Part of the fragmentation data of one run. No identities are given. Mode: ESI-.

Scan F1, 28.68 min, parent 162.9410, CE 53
mz,intensity
61.9883,100
79.0583,3
79.9587,3
91.9925,7
131.9975,4

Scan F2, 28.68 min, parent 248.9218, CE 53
mz,intensity
61.9884,18
87.0358,10
99.9270,100
115.9228,14
121.8863,10
170.1616,12
177.1804,9
184.7770,10
185.9208,10
211.8057,10

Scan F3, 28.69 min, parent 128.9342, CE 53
mz,intensity
66.6800,17
84.9437,100
91.9900,29

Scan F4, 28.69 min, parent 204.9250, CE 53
mz,intensity
52.0160,4
61.9884,100
63.9685,5
91.9926,8
119.9479,5
194.9777,5

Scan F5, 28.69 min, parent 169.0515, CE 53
mz,intensity
50.8309,48
54.6244,54
64.3070,61
123.7844,73
130.3954,61
140.7355,63
150.9350,67
169.0515,100

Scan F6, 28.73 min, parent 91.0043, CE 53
mz,intensity
62.3623,80
62.6785,81
63.1099,88
64.2025,82
66.3054,87
70.3918,92
88.7945,100

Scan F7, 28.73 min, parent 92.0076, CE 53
mz,intensity
50.0312,94
57.7269,100

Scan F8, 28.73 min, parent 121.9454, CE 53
mz,intensity
61.9884,100
83.2661,2
91.9931,4
102.6356,2
106.2114,2

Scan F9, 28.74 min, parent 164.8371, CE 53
mz,intensity
61.9885,28
91.9922,14
111.9969,12
164.8377,100

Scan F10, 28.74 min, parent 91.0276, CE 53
mz,intensity
50.6284,80
53.9912,70
72.9936,100
75.8752,96

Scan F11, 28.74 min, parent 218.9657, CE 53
mz,intensity
61.9883,100
68.9961,78
74.1164,20
91.1585,20
154.9493,35

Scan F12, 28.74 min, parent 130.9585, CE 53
mz,intensity
85.5376,100

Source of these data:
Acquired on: Thermo Q Exactive Orbitrap
Run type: pooled QC
This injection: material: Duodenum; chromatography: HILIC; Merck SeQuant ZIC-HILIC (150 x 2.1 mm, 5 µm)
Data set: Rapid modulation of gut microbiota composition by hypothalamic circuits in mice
